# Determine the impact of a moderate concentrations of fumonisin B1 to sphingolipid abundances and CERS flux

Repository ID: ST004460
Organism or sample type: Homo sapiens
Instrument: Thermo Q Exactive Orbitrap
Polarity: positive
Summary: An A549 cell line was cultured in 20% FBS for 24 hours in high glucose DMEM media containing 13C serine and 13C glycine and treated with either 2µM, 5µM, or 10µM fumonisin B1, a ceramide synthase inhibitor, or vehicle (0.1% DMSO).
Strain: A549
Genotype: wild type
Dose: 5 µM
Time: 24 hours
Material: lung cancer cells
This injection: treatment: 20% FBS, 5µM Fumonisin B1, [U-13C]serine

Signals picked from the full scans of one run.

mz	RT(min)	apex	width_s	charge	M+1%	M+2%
840.796	13.55	8.2e5	16	-	-	-
556.535	13.55	7.0e5	15	1	39	-
803.700	13.55	7.0e5	5	1	56	-
862.731	13.55	6.5e5	13	1	67	-
647.670	13.55	6.3e5	6	1	64	-
663.587	13.55	2.0e5	4	-	-	-
734.527	13.55	1.9e5	11	-	-	-
530.528	13.55	1.8e5	3	-	-	-
648.630	13.55	1.7e5	5	-	-	-
645.655	13.55	1.7e5	11	-	-	-
669.543	13.55	1.7e5	6	-	-	-
824.651	13.55	4.3e5	8	1	60	-
916.678	13.55	3.9e5	9	1	57	-
1452.256	13.55	2.8e5	3	1	101	72
853.689	13.55	2.7e5	4	-	-	-
871.813	13.55	1.7e5	17	-	-	-
664.697	13.56	4.7e5	6	1	57	-
684.650	13.56	3.3e5	6	1	38	-
827.672	13.56	3.3e5	7	-	-	-
321.174	13.56	3.3e5	50	-	-	-
842.699	13.56	2.7e5	2	-	-	-
848.721	13.56	2.6e5	7	-	-	-
945.714	13.56	1.8e5	8	-	-	-
785.626	13.57	3.9e5	10	1	42	-
714.603	13.57	3.1e5	8	-	-	-
875.673	13.57	2.1e5	6	-	-	-
878.661	13.57	1.9e5	8	-	-	-
1610.511	13.58	3.0e5	10	-	-	-
924.668	13.58	2.9e5	13	-	-	-
838.184	13.58	2.1e5	6	-	-	-
635.617	13.58	1.9e5	9	-	-	-
669.653	13.58	1.9e5	6	-	-	-
1654.384	13.58	1.9e5	7	-	-	-
808.675	13.58	1.9e5	5	-	-	-
1216.388	13.58	1.7e5	4	1	87	-
1607.393	13.58	1.7e5	5	-	-	-
813.772	13.58	1.6e5	4	-	-	-
855.663	13.59	9.7e5	8	-	-	-
1632.401	13.59	6.0e5	5	1	93	91
839.188	13.59	4.5e5	5	1	74	-
845.711	13.59	3.9e5	6	1	66	-
831.723	13.59	3.3e5	6	-	-	-
1246.033	13.59	3.0e5	5	2	147	-
944.711	13.59	2.3e5	8	-	-	-
1275.513	13.59	1.8e5	5	-	-	-
1558.401	13.59	1.7e5	5	-	-	-
541.507	13.60	1.3e6	10	1	24	-
853.657	13.60	8.7e5	7	1	65	-
847.717	13.60	4.7e5	7	-	-	-
636.620	13.60	4.0e5	5	-	-	-
780.616	13.60	3.0e5	5	-	-	-
1630.393	13.60	2.3e5	5	1	132	-
652.624	13.60	2.1e5	6	-	-	-
1235.542	13.60	2.0e5	3	2	139	-
660.490	13.60	1.8e5	3	-	-	-
778.608	13.60	1.8e5	5	-	-	-
808.623	13.61	7.0e5	6	1	55	-
807.673	13.61	6.3e5	8	-	-	-
895.641	13.61	5.0e5	12	1	67	104
501.476	13.61	4.5e5	9	-	-	-
1277.017	13.61	3.3e5	4	-	-	-
1553.446	13.61	2.6e5	8	-	-	-
866.700	13.61	2.4e5	3	-	-	-
1655.387	13.61	2.3e5	5	-	-	-
1614.463	13.61	2.0e5	6	1	120	-
921.693	13.61	1.8e5	7	-	-	-
726.697	13.62	8.7e5	17	1	27	-
824.697	13.62	5.2e5	6	1	73	87
730.650	13.62	4.3e5	20	-	-	-
1609.508	13.62	2.9e5	11	-	-	-
856.664	13.62	2.8e5	5	-	-	-
662.645	13.62	2.1e5	9	-	-	-
1611.515	13.62	1.7e5	8	-	-	-
1559.405	13.62	1.7e5	6	-	-	-
606.610	13.62	1.7e6	5	1	37	-
624.620	13.62	9.5e5	6	1	50	-
882.696	13.62	3.2e5	15	1	70	-
1505.406	13.62	2.8e5	15	-	-	-
399.251	13.62	2.5e5	15	-	-	-
645.599	13.62	2.3e5	5	-	-	-
792.781	13.62	2.0e5	10	-	-	-
604.603	13.63	1.6e6	5	1	45	-
500.472	13.63	1.2e6	11	-	-	-
806.669	13.63	9.0e5	9	-	-	-
622.613	13.63	7.9e5	7	1	51	-
646.602	13.63	3.7e5	6	1	46	-
850.775	13.63	1.9e5	6	-	-	-
789.688	13.63	1.6e5	12	-	-	-
881.678	13.63	1.6e5	3	-	-	-
652.588	13.63	1.5e5	8	-	-	-
1499.413	13.64	1.9e6	15	1	111	99
725.694	13.64	1.6e6	17	-	-	-
863.698	13.64	1.4e6	8	-	-	-
784.734	13.64	1.2e6	11	-	-	-
537.525	13.64	1.1e6	5	1	36	-
788.749	13.64	8.1e5	12	-	-	-
792.703	13.64	5.8e5	10	-	-	-
922.661	13.64	2.7e5	12	1	84	-
492.427	13.64	1.8e5	18	-	-	-
1498.412	13.65	1.3e6	16	-	-	-
555.535	13.65	7.7e5	5	-	-	-
840.648	13.65	2.5e5	11	-	-	-
536.166	13.65	2.3e5	15	-	-	-
834.638	13.65	2.1e5	13	-	-	-
784.586	13.65	1.9e5	10	-	-	-
617.551	13.65	1.7e5	2	-	-	-
799.755	13.65	1.6e5	6	-	-	-
1445.362	13.66	7.9e5	5	1	115	54
628.552	13.66	4.2e5	14	-	-	-
1423.379	13.66	3.9e5	6	1	103	54
644.595	13.66	3.8e5	7	-	-	-
829.688	13.66	3.0e5	9	-	-	-
1492.350	13.66	2.4e5	5	1	139	-
572.562	13.66	2.0e5	6	-	-	-
393.195	13.66	1.7e5	6	-	-	-
865.705	13.67	1.3e6	9	1	44	-
693.629	13.67	8.9e5	6	1	50	-
876.685	13.67	4.7e5	9	1	77	-
607.652	13.67	2.9e5	5	1	48	-
1302.241	13.67	2.2e5	4	1	80	-
618.646	13.67	2.1e5	4	-	-	-
760.220	13.67	1.6e5	4	-	-	-
809.589	13.67	1.5e5	9	-	-	-
619.652	13.68	2.0e6	5	1	45	-
1332.322	13.68	1.4e6	4	1	93	37
818.666	13.68	1.1e6	8	1	59	18
676.649	13.68	9.8e5	6	-	-	-
1310.340	13.68	7.6e5	4	1	94	43
864.703	13.68	6.5e5	10	-	-	-
1504.408	13.68	5.0e5	15	-	-	-
1479.442	13.68	3.2e5	4	1	92	-
988.928	13.68	2.6e5	46	-	-	-
1331.315	13.68	2.2e5	4	-	-	-
1440.325	13.68	1.6e5	3	-	-	-
759.659	13.68	1.5e5	3	-	-	-
1512.426	13.68	1.5e5	4	1	97	-
780.709	13.69	2.2e5	40	-	-	-
1305.303	13.69	2.0e5	4	1	73	-
1061.643	13.69	1.6e5	7	-	-	-
1327.285	13.69	5.3e5	5	1	81	33
1024.834	13.69	3.5e5	17	1	81	-
1325.277	13.69	2.9e5	4	1	104	-
906.696	13.69	2.7e5	8	1	62	-
649.633	13.70	1.7e6	5	-	-	-
1029.870	13.70	2.2e5	27	-	-	-
670.612	13.71	1.5e6	6	1	60	-
620.619	13.71	5.5e5	10	-	-	-
614.614	13.71	3.4e5	6	1	44	-
877.797	13.71	2.4e5	44	-	-	-
846.673	13.71	2.3e5	12	-	-	-
662.618	13.71	1.7e5	10	-	-	-
1274.195	13.72	3.7e5	4	1	74	58
847.677	13.72	2.6e5	7	-	-	-
612.608	13.72	2.2e5	5	-	-	-
679.432	13.72	2.1e5	3	-	-	-
688.592	13.72	2.0e5	6	-	-	-
597.546	13.72	1.7e5	5	-	-	-
802.633	13.73	1.2e6	8	1	59	78
772.622	13.73	1.8e5	12	-	-	-
341.305	13.74	1.5e6	5	1	18	-
619.616	13.74	1.3e6	10	-	-	-
537.572	13.74	7.8e5	5	1	38	-
661.614	13.74	3.6e5	8	-	-	-
824.615	13.74	3.0e5	7	1	64	77
635.502	13.74	3.0e5	6	1	51	-
838.778	13.74	2.5e5	20	-	-	-
1028.866	13.74	2.5e5	37	-	-	-
814.714	13.74	2.0e5	3	-	-	-
989.932	13.74	1.7e5	50	-	-	-
720.657	13.74	1.6e5	9	-	-	-
378.402	13.74	1.6e5	9	-	-	-
1216.068	13.74	1.6e5	3	1	84	-
892.740	13.75	8.3e5	28	1	65	25
313.274	13.75	8.1e5	6	1	21	-
625.575	13.75	4.5e5	9	-	-	-
876.793	13.75	8.3e5	50	-	-	-
980.857	13.75	3.8e5	39	-	-	-
604.538	13.75	1.7e5	19	-	-	-
852.685	13.76	1.3e6	8	1	62	-
866.662	13.76	9.8e5	10	-	-	-
377.399	13.76	8.3e5	12	-	-	-
719.654	13.76	5.2e5	15	-	-	-
740.620	13.76	2.0e5	7	1	58	-
624.572	13.77	8.7e5	9	-	-	-
911.790	13.77	1.8e5	16	-	-	-
563.541	13.78	3.5e5	8	1	53	-
718.651	13.79	9.4e5	16	-	-	-
1516.424	13.79	3.1e5	5	1	135	-
572.562	13.79	2.4e5	5	1	40	-
1367.902	13.79	1.8e5	7	1	92	-
724.610	13.79	1.7e5	15	-	-	-
1362.947	13.80	3.4e5	8	1	95	40
810.639	13.80	2.8e5	8	1	43	-
850.631	13.80	2.6e5	10	1	65	86
836.772	13.81	1.4e6	21	1	57	-
828.649	13.81	1.3e6	7	1	51	73
879.742	13.81	6.4e5	43	1	62	-
867.666	13.81	5.1e5	10	-	-	-
910.788	13.81	3.2e5	15	-	-	-
581.552	13.81	2.8e5	6	-	-	-
687.630	13.81	2.3e5	8	-	-	-
1002.851	13.81	1.6e5	18	-	-	-
854.809	13.82	7.1e5	20	-	-	-
772.698	13.82	5.4e5	22	-	-	-
723.606	13.82	3.0e5	14	-	-	-
690.605	13.82	1.9e5	13	1	48	-
669.544	13.82	1.9e5	5	-	-	-
828.721	13.83	2.8e5	6	-	-	-
850.703	13.84	2.4e5	5	-	-	-
847.691	13.84	1.6e5	10	-	-	-
822.675	13.86	1.2e6	7	1	56	21
826.715	13.86	2.3e5	6	1	64	-
367.321	13.86	2.1e5	7	-	-	-
855.814	13.86	1.9e5	29	-	-	-
848.697	13.86	1.9e5	7	1	56	-
857.758	13.87	5.4e5	20	1	61	-
773.701	13.89	3.3e5	21	-	-	-
892.679	13.89	1.4e6	10	1	53	12
339.290	13.89	5.2e5	7	1	25	-
626.637	13.89	4.1e5	5	1	44	-
656.635	13.89	2.7e5	6	1	61	106
698.634	13.89	1.8e5	5	-	-	-
623.562	13.89	1.6e5	6	-	-	-
674.646	13.90	1.5e5	6	1	53	-
841.704	13.91	5.5e5	7	-	-	-
624.630	13.91	2.9e5	6	1	61	-
661.518	13.92	2.7e5	6	-	-	-
522.562	13.93	2.6e5	5	1	37	-
854.656	13.94	9.7e5	6	1	48	-
852.651	13.94	7.5e5	5	1	72	-
942.757	13.94	6.7e5	12	1	67	27
842.708	13.94	2.3e5	7	-	-	-
598.578	13.94	1.8e5	6	-	-	-
910.824	13.94	1.8e5	34	-	-	-
874.632	13.95	1.8e5	5	1	61	99
666.641	13.97	1.2e6	6	-	-	-
688.623	13.97	9.7e5	6	1	70	-
667.644	13.97	8.5e5	5	-	-	-
1388.963	13.97	5.3e5	7	1	86	44
706.604	13.97	1.9e5	6	-	-	-
780.782	13.97	1.8e5	9	1	68	-
1393.918	13.98	2.5e5	7	1	80	45
674.633	13.98	2.2e5	8	1	42	-
880.714	13.99	6.1e5	6	1	50	14
652.654	13.99	5.7e5	5	1	49	-
840.697	13.99	1.7e5	6	-	-	-
1371.937	13.99	1.6e5	6	1	94	-
858.732	14.00	8.7e5	6	1	55	21
856.725	14.00	7.6e5	6	1	63	-
878.704	14.00	6.3e5	13	1	62	-
838.715	14.00	4.3e5	6	1	60	100
944.713	14.00	4.2e5	8	1	57	-
975.822	14.01	4.4e5	82	-	-	-
918.695	14.01	3.8e5	21	1	61	-
620.626	14.02	8.5e5	6	1	37	8
666.605	14.02	6.9e5	8	1	43	-
638.637	14.02	5.9e5	5	1	39	-
853.707	14.02	5.8e5	8	1	46	-
619.623	14.02	5.3e5	6	-	-	-
660.617	14.02	5.2e5	8	-	-	-
998.820	14.02	4.6e5	19	1	68	-
851.699	14.02	4.1e5	10	1	59	-
878.667	14.02	3.4e5	5	1	75	100
861.735	14.02	2.6e5	8	1	53	-
931.765	14.02	2.2e5	21	-	-	-
636.630	14.03	5.3e5	6	1	61	-
618.619	14.03	8.1e5	6	-	-	-
671.560	14.03	4.3e5	8	1	43	-
658.612	14.03	3.6e5	6	1	58	-
916.679	14.03	1.6e5	9	-	-	-
894.698	14.04	1.1e6	8	1	56	-
631.567	14.04	4.8e5	9	1	50	-
716.620	14.05	2.3e5	12	1	56	-
945.734	14.09	2.0e5	15	-	-	-
637.625	14.10	3.4e5	4	1	31	-
686.635	14.10	2.5e5	6	1	31	-
929.759	14.10	1.0e6	23	1	56	-
646.642	14.10	4.2e5	6	1	38	-
942.694	14.10	3.7e5	8	1	59	-
1006.882	14.10	3.2e5	68	1	73	-
664.653	14.10	3.1e5	5	1	42	-
644.635	14.10	2.4e5	5	-	-	-
645.639	14.10	1.6e5	6	-	-	-
662.645	14.10	1.6e5	6	1	69	-
846.294	14.11	4.6e5	5	1	77	68
885.790	14.11	1.9e5	29	-	-	-
818.656	14.11	1.7e5	8	1	41	-
832.682	14.11	1.6e5	9	-	-	-
783.758	14.13	1.9e5	7	1	54	-
778.803	14.14	2.2e5	8	1	48	-
786.639	14.15	5.2e5	8	1	50	15
677.686	14.16	2.6e5	17	-	-	-
882.841	14.16	2.5e5	29	-	-	-
858.696	14.16	5.1e5	16	-	-	-
682.641	14.16	2.0e5	14	-	-	-
680.634	14.20	1.9e6	16	1	42	-
880.835	14.20	1.4e6	29	1	58	-
1414.978	14.20	4.7e5	7	1	81	44
1419.934	14.20	2.2e5	7	1	90	-
993.776	14.20	2.2e5	12	1	42	-
1333.325	14.20	1.7e5	9	-	-	-
946.730	14.21	3.0e5	16	1	56	-
992.772	14.23	3.0e5	11	-	-	-
859.700	14.23	2.9e5	15	-	-	-
812.655	14.23	2.0e5	8	1	52	-
1327.285	14.24	4.8e5	14	1	54	-
842.738	14.24	4.7e5	6	-	-	-
804.685	14.24	3.3e5	9	1	61	-
862.713	14.24	2.4e5	6	1	71	-
824.726	14.24	1.8e5	5	-	-	-
864.719	14.25	3.7e5	5	1	48	-
828.686	14.25	3.3e5	13	1	59	-
840.730	14.25	3.0e5	6	1	64	-
1331.237	14.26	2.0e5	14	1	104	55
881.744	14.27	1.7e5	21	-	-	-
1591.443	14.29	3.2e5	6	1	113	96
1369.917	14.29	2.6e5	7	1	85	35
917.838	14.30	2.3e5	59	-	-	-
933.790	14.30	2.1e5	39	-	-	-
690.567	14.30	1.7e5	16	-	-	-
1364.962	14.30	5.1e5	7	1	70	33
1326.200	14.30	2.2e5	11	-	-	-
1590.443	14.30	1.9e5	6	-	-	-
899.791	14.32	4.7e5	19	-	-	-
712.682	14.33	2.1e5	8	1	42	-
897.634	14.33	1.9e5	6	-	-	-
1402.978	14.33	1.7e5	6	-	-	-
1319.237	14.34	9.0e5	14	1	106	60
884.712	14.34	6.7e5	12	1	51	18
558.559	14.37	1.7e5	5	1	40	-
928.835	14.37	1.4e6	40	1	64	-
1324.193	14.37	4.2e5	13	1	96	-
689.564	14.37	3.5e5	14	-	-	-
916.834	14.38	3.4e5	70	-	-	-
807.728	14.38	1.6e5	30	-	-	-
831.705	14.39	4.2e5	12	1	32	-
903.822	14.39	2.2e5	20	1	41	-
968.772	14.40	7.9e5	12	1	64	32
918.756	14.40	4.7e5	47	-	-	-
664.651	14.40	2.2e5	6	1	40	-
662.645	14.40	1.8e5	6	1	56	-
830.701	14.43	7.8e5	11	-	-	-
1440.993	14.43	3.2e5	9	1	85	-
919.759	14.43	3.0e5	34	-	-	-
866.718	14.44	2.7e5	9	-	-	-
616.631	14.44	8.2e5	5	1	37	-
1373.951	14.44	7.3e5	8	1	85	43
867.721	14.44	5.3e5	9	-	-	-
1326.280	14.44	4.9e5	5	-	-	-
690.608	14.44	4.9e5	6	1	40	-
1325.235	14.44	4.7e5	6	1	83	30
688.601	14.44	2.6e5	6	-	-	-
923.731	14.44	2.4e5	10	1	40	-
1323.229	14.44	1.9e5	6	1	110	-
689.605	14.44	1.9e5	5	-	-	-
1303.254	14.44	1.9e5	5	1	60	-
1395.933	14.45	1.2e6	8	1	87	42
1350.375	14.45	7.2e5	10	1	124	-
614.624	14.45	4.6e5	5	1	56	-
1417.915	14.45	3.9e5	9	1	84	-
1324.273	14.45	3.7e5	4	1	101	-
930.841	14.45	3.5e5	29	-	-	-
806.724	14.45	2.9e5	30	-	-	-
976.826	14.45	1.9e5	24	-	-	-
1323.269	14.45	1.6e5	3	-	-	-
1355.373	14.46	2.9e5	10	1	51	-
556.530	14.46	2.7e5	5	1	31	-
865.715	14.47	5.3e5	9	-	-	-
868.723	14.47	1.8e5	9	-	-	-
1439.896	14.47	1.8e5	7	1	86	48
908.712	14.47	1.5e5	9	-	-	-
922.728	14.48	4.2e5	10	-	-	-
657.586	14.48	1.8e5	8	-	-	-
769.712	14.50	7.8e5	10	1	23	-
856.716	14.50	2.6e5	10	1	60	-
565.556	14.51	5.1e5	5	1	49	-
583.567	14.51	4.8e5	5	1	36	-
706.744	14.51	3.3e5	8	1	58	-
689.718	14.51	3.7e5	6	1	51	-
868.678	14.51	2.9e5	10	1	59	-
846.696	14.52	1.8e6	11	1	55	14
605.550	14.52	5.3e5	8	1	42	-
997.628	14.52	2.4e5	5	1	39	-
768.709	14.53	1.4e6	12	-	-	-
660.657	14.53	1.4e6	6	1	40	9
678.668	14.53	9.6e5	7	1	42	12
700.650	14.53	7.8e5	6	1	42	10
658.650	14.53	5.9e5	6	-	-	-
659.654	14.53	4.3e5	6	-	-	-
677.665	14.53	3.3e5	6	-	-	-
832.671	14.54	1.2e6	8	1	47	-
676.661	14.54	4.5e5	6	-	-	-
854.653	14.54	3.2e5	6	1	41	-
699.649	14.54	2.9e5	8	-	-	-
698.643	14.54	2.9e5	6	-	-	-
773.664	14.54	2.1e5	10	1	53	-
830.665	14.55	8.6e5	8	1	63	-
852.647	14.55	2.3e5	8	1	71	-
978.850	14.56	1.3e6	35	1	74	-
689.645	14.56	2.4e5	9	-	-	-
